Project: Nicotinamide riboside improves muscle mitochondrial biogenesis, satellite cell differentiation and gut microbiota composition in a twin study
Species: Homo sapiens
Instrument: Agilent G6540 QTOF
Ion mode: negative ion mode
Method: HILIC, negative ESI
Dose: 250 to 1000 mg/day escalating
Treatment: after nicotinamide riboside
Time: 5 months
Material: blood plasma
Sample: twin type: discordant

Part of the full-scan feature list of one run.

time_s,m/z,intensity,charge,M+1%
550,356.998,1.1e3,-,-
551,406.994,1.0e3,-,-
551,262.994,8.0e2,-,-
551,408.994,9.8e2,-,-
551,338.999,8.3e2,-,-
552,398.995,8.5e2,-,-
552,440.994,8.1e2,-,-
553,570.996,8.5e2,-,-
553,568.996,8.0e2,-,-
553,450.993,8.0e2,-,-
554,318.988,9.5e2,-,-
554,326.990,1.2e3,-,-
554,318.983,8.3e2,-,-
554,536.999,8.2e2,-,-
554,384.998,8.2e2,-,-
554,847.006,8.0e2,-,-
555,294.985,9.5e2,-,-
557,422.997,9.7e2,-,-
557,470.998,9.2e2,-,-
557,424.991,8.5e2,-,-
557,368.988,8.1e2,-,-
558,360.994,8.0e2,-,-
559,300.992,9.1e2,-,-
560,324.992,9.6e2,-,-
560,436.990,7.9e2,-,-
560,132.868,8.7e2,-,-
560,465.001,8.4e2,-,-
561,564.998,8.3e2,-,-
562,350.994,8.6e2,-,-
562,344.988,8.0e2,-,-
562,434.995,7.9e2,-,-
562,472.999,9.7e2,-,-
562,484.994,8.4e2,-,-
562,396.995,8.1e2,-,-
563,456.994,8.6e2,-,-
563,341.002,8.1e2,-,-
563,378.999,7.8e2,-,-
563,520.995,1.0e3,-,-
564,490.993,7.8e2,-,-
565,374.991,1.1e3,-,-
565,474.994,8.9e2,-,-
565,438.997,9.7e2,-,-
565,442.994,7.9e2,-,-
566,308.998,1.1e3,-,-
566,346.994,8.1e2,-,-
567,567.002,7.8e2,-,-
568,416.995,9.9e2,-,-
568,400.990,9.2e2,-,-
568,390.998,9.1e2,-,-
568,174.956,8.1e2,-,-
568,455.001,7.8e2,-,-
569,423.001,8.9e2,-,-
570,450.992,9.6e2,-,-
570,523.000,7.9e2,-,-
570,580.995,9.6e2,-,-
571,550.994,8.8e2,-,-
571,424.989,9.7e2,-,-
571,256.986,8.7e2,-,-
571,448.988,8.0e2,-,-
572,350.990,9.0e2,-,-
572,314.990,8.9e2,-,-
573,472.992,1.0e3,-,-
573,354.990,9.3e2,-,-
573,324.995,8.3e2,-,-
573,408.998,8.1e2,-,-
573,332.998,7.9e2,-,-
574,567.002,7.8e2,-,-
575,318.988,9.9e2,-,-
575,368.989,8.1e2,-,-
577,336.995,1.1e3,-,-
577,296.997,8.2e2,-,-
577,340.998,7.9e2,-,-
578,488.989,1.0e3,-,-
578,572.991,7.9e2,-,-
578,428.996,8.5e2,-,-
579,630.998,8.7e2,-,-
579,426.994,7.9e2,-,-
579,396.989,8.4e2,-,-
579,530.996,8.3e2,-,-
579,528.997,8.0e2,-,-
579,420.990,7.9e2,-,-
581,226.994,8.1e2,-,-
581,256.988,9.2e2,-,-
582,623.000,7.9e2,-,-
582,294.985,1.2e3,-,-
584,548.998,8.4e2,-,-
584,504.998,8.2e2,-,-
584,280.985,8.2e2,-,-
585,324.991,9.0e2,-,-
585,540.993,8.2e2,-,-
585,366.996,7.8e2,-,-
585,396.994,7.8e2,-,-
586,244.989,1.2e3,-,-
587,368.995,8.2e2,-,-
588,579.000,8.3e2,-,-
588,436.994,7.9e2,-,-
589,218.989,9.4e2,-,-
589,356.992,8.5e2,-,-
589,472.994,1.0e3,-,-
589,342.984,9.8e2,-,-
589,511.001,9.5e2,-,-
589,346.998,8.4e2,-,-
589,180.988,8.1e2,-,-
590,418.996,8.7e2,-,-
593,392.990,8.1e2,-,-
593,376.989,9.9e2,-,-
593,497.001,8.7e2,-,-
593,647.000,8.3e2,-,-
594,256.986,9.3e2,-,-
595,276.993,1.2e3,-,-
595,555.000,8.1e2,-,-
595,550.993,8.1e2,-,-
595,356.997,9.6e2,-,-
595,314.990,8.6e2,-,-
596,372.993,9.5e2,-,-
596,400.996,8.7e2,-,-
597,473.000,9.6e2,-,-
597,226.995,9.5e2,-,-
597,432.992,8.2e2,-,-
599,1033.990,1.1e3,-,-
599,455.006,9.0e2,-,-
599,300.993,8.3e2,-,-
600,308.997,1.1e3,-,-
600,259.001,7.9e2,-,-
600,432.995,9.6e2,-,-
600,350.991,8.0e2,-,-
601,240.993,9.0e2,-,-
602,384.993,8.9e2,-,-
603,486.999,1.0e3,-,-
603,318.986,9.5e2,-,-
603,466.994,8.2e2,-,-
603,382.995,8.2e2,-,-
603,586.995,8.0e2,-,-
603,326.990,9.3e2,-,-
603,470.989,7.9e2,-,-
604,605.000,9.7e2,-,-
604,226.978,8.5e2,-,-
605,350.992,1.1e3,-,-
606,468.991,8.3e2,-,-
607,470.998,8.9e2,-,-
608,408.993,1.0e3,-,-
608,334.993,8.6e2,-,-
609,296.997,9.0e2,-,-
609,487.002,8.8e2,-,-
609,384.997,8.5e2,-,-
609,376.992,8.3e2,-,-
609,531.005,8.1e2,-,-
610,452.995,7.9e2,-,-
611,314.990,9.7e2,-,-
611,420.995,9.0e2,-,-
611,671.004,8.0e2,-,-
612,388.992,9.7e2,-,-
612,727.000,7.8e2,-,-
612,484.990,9.6e2,-,-
612,505.000,7.9e2,-,-
612,552.995,7.9e2,-,-
613,358.993,1.2e3,-,-
613,368.997,8.1e2,-,-
614,324.994,9.2e2,-,-
614,514.996,8.5e2,-,-
614,314.993,8.3e2,-,-
614,719.003,8.2e2,-,-
615,522.998,9.1e2,-,-
615,230.987,9.0e2,-,-
615,488.996,8.8e2,-,-
616,294.986,1.2e3,-,-
618,587.000,7.9e2,-,-
619,368.991,8.9e2,-,-
620,440.995,8.7e2,-,-
620,342.987,9.0e2,-,-
620,356.991,8.6e2,-,-
620,506.994,8.1e2,-,-
621,543.003,8.5e2,-,-
621,404.998,8.3e2,-,-
621,324.991,8.0e2,-,-
622,318.987,1.1e3,-,-
622,795.003,9.6e2,-,-
622,424.997,8.8e2,-,-
622,436.988,8.6e2,-,-
622,428.995,8.4e2,-,-
622,450.995,9.2e2,-,-
623,501.002,1.2e3,-,-
623,344.984,1.0e3,-,-
623,268.988,9.7e2,-,-
623,656.998,8.1e2,-,-
623,448.997,8.1e2,-,-
624,230.988,9.2e2,-,-
625,654.996,8.5e2,-,-
625,458.988,8.4e2,-,-
625,336.990,8.1e2,-,-
625,338.992,9.7e2,-,-
625,396.996,9.4e2,-,-
625,400.991,8.7e2,-,-
626,394.988,8.2e2,-,-
626,438.997,8.7e2,-,-
627,322.995,8.4e2,-,-
628,388.994,8.3e2,-,-
628,318.987,9.7e2,-,-
629,250.995,9.0e2,-,-
630,218.989,8.9e2,-,-
630,440.992,8.1e2,-,-
631,314.991,1.0e3,-,-
631,259.002,1.0e3,-,-
631,526.996,8.4e2,-,-
632,490.994,1.1e3,-,-
632,683.004,8.3e2,-,-
632,444.995,8.3e2,-,-
633,516.999,9.9e2,-,-
633,472.992,7.8e2,-,-
633,569.006,1.0e3,-,-
633,228.991,9.5e2,-,-
633,154.974,8.1e2,-,-
634,370.996,7.9e2,-,-
634,346.996,1.0e3,-,-
636,344.990,1.1e3,-,-
636,706.997,8.7e2,-,-
636,515.000,8.4e2,-,-
636,102.976,1.2e3,-,-
636,454.999,8.9e2,-,-
637,408.991,9.3e2,-,-
637,376.994,9.2e2,-,-
637,436.999,8.1e2,-,-
637,286.977,7.9e2,-,-
637,390.999,9.8e2,-,-
637,422.999,8.9e2,-,-
637,468.992,8.6e2,-,-
637,564.994,8.5e2,-,-
637,336.992,8.4e2,-,-
637,439.000,8.2e2,-,-
637,338.994,7.9e2,-,-
638,180.974,1.2e3,-,-
638,362.993,8.6e2,-,-
638,402.997,8.6e2,-,-
639,356.991,8.5e2,-,-
639,634.991,8.5e2,-,-
640,408.996,8.7e2,-,-
640,344.984,1.0e3,-,-
640,226.996,8.9e2,-,-
640,418.995,8.1e2,-,-
642,499.002,8.4e2,-,-
642,448.992,8.0e2,-,-
645,745.000,8.3e2,-,-
646,438.992,8.9e2,-,-
646,350.989,8.6e2,-,-
647,566.998,9.2e2,-,-
648,332.997,8.6e2,-,-
648,633.006,8.5e2,-,-
648,470.997,8.3e2,-,-
648,502.994,1.0e3,-,-
648,340.994,8.6e2,-,-
648,610.991,8.0e2,-,-
649,384.992,7.9e2,-,-
650,658.996,9.5e2,-,-
650,380.992,9.2e2,-,-
650,254.988,8.8e2,-,-
650,396.994,8.5e2,-,-
650,468.992,8.2e2,-,-
650,655.002,8.0e2,-,-
651,356.997,9.1e2,-,-
651,486.994,1.1e3,-,-
651,368.988,9.0e2,-,-
651,425.001,8.1e2,-,-
652,496.996,1.0e3,-,-
652,516.998,9.5e2,-,-
652,373.000,9.1e2,-,-
652,463.003,8.8e2,-,-
652,651.004,8.7e2,-,-
653,470.990,1.0e3,-,-
653,314.993,1.0e3,-,-
653,381.001,9.9e2,-,-
653,544.997,9.6e2,-,-
653,458.996,9.5e2,-,-
653,665.000,9.5e2,-,-
653,424.993,9.5e2,-,-
653,398.993,8.0e2,-,-
653,503.001,7.9e2,-,-
653,794.999,7.9e2,-,-
653,597.002,9.2e2,-,-
653,673.006,8.2e2,-,-
654,629.007,8.5e2,-,-
655,226.993,9.4e2,-,-
655,306.998,9.0e2,-,-
655,296.992,7.9e2,-,-
655,414.995,9.4e2,-,-
655,679.002,9.4e2,-,-
655,567.003,9.3e2,-,-
655,608.998,9.2e2,-,-
655,635.002,8.5e2,-,-
655,500.990,8.2e2,-,-
655,867.011,7.9e2,-,-
655,975.010,7.8e2,-,-
656,336.990,1.2e3,-,-
656,344.986,1.1e3,-,-
656,623.002,1.1e3,-,-
656,384.997,1.1e3,-,-
656,571.003,1.0e3,-,-
656,526.992,1.0e3,-,-
656,446.991,8.5e2,-,-
656,495.003,8.1e2,-,-
656,537.000,1.2e3,-,-
656,599.001,1.1e3,-,-
656,388.997,1.1e3,-,-
656,379.000,9.7e2,-,-
656,440.995,9.3e2,-,-
656,496.989,8.6e2,-,-
657,550.996,1.1e3,-,-
657,416.996,1.1e3,-,-
657,258.981,8.1e2,-,-
658,484.997,9.6e2,-,-
658,759.003,8.9e2,-,-
658,595.004,8.4e2,-,-
658,399.005,7.9e2,-,-
658,522.997,1.2e3,-,-
658,312.990,1.2e3,-,-
658,362.993,1.1e3,-,-
658,677.002,1.1e3,-,-
658,701.003,1.1e3,-,-
658,476.987,1.0e3,-,-
658,667.000,9.8e2,-,-
658,680.998,9.2e2,-,-
658,723.006,8.0e2,-,-
659,669.000,1.2e3,-,-
659,226.995,1.1e3,-,-
659,454.996,1.1e3,-,-
659,863.008,1.0e3,-,-
659,521.002,8.6e2,-,-
659,460.996,8.5e2,-,-
659,648.995,1.0e3,-,-
659,228.994,1.0e3,-,-
659,316.988,8.9e2,-,-
659,412.992,8.4e2,-,-
660,468.994,1.2e3,-,-
660,455.003,1.0e3,-,-
660,404.997,1.0e3,-,-
660,360.996,8.6e2,-,-
660,732.995,8.0e2,-,-
661,558.993,1.0e3,-,-
661,304.992,1.0e3,-,-
661,622.993,9.9e2,-,-
661,474.994,9.6e2,-,-
661,296.997,9.5e2,-,-
661,328.989,9.4e2,-,-
661,683.000,9.4e2,-,-
661,720.994,8.5e2,-,-
661,983.013,8.4e2,-,-
661,665.004,1.1e3,-,-
661,661.005,1.1e3,-,-
661,663.006,1.0e3,-,-
661,619.002,1.0e3,-,-
661,646.998,1.0e3,-,-
661,366.994,1.0e3,-,-
661,791.003,1.0e3,-,-
661,286.988,9.7e2,-,-
661,657.002,9.4e2,-,-
661,709.007,8.3e2,1,52
661,737.004,8.3e2,-,-
662,524.992,1.2e3,-,-
662,607.001,1.1e3,-,-
662,641.001,1.1e3,-,-
662,394.989,1.1e3,-,-
662,519.000,9.4e2,-,-
662,366.988,9.1e2,-,-
662,655.003,9.1e2,-,-
662,430.997,1.2e3,-,-
662,553.000,1.1e3,-,-
662,348.994,1.0e3,-,-
662,793.001,1.0e3,-,-
662,481.000,1.0e3,-,-
662,380.998,9.8e2,-,-
662,803.009,9.0e2,-,-
662,400.987,8.9e2,-,-
662,284.990,8.9e2,-,-
662,877.012,8.6e2,-,-
662,739.005,8.4e2,-,-
663,402.996,1.2e3,-,-
663,578.998,1.2e3,-,-
663,574.998,1.1e3,-,-
663,404.992,9.5e2,-,-
663,442.997,9.0e2,-,-
663,719.011,8.7e2,-,-
663,779.003,7.9e2,-,-
664,528.999,1.2e3,-,-
664,332.994,1.1e3,-,-
664,436.997,1.0e3,-,-
664,563.003,9.7e2,-,-
664,745.002,9.6e2,-,-
664,410.998,8.6e2,-,-
664,965.008,8.4e2,-,-
664,808.999,8.4e2,-,-
664,620.998,1.2e3,-,-
664,432.995,1.2e3,-,-
664,771.002,9.2e2,-,-
664,260.996,9.1e2,-,-
664,252.991,9.1e2,-,-
664,821.006,8.8e2,-,-
664,894.999,8.5e2,-,-
665,560.999,1.2e3,-,-
665,716.996,1.1e3,-,-
665,757.005,1.1e3,-,-
665,598.993,1.0e3,-,-
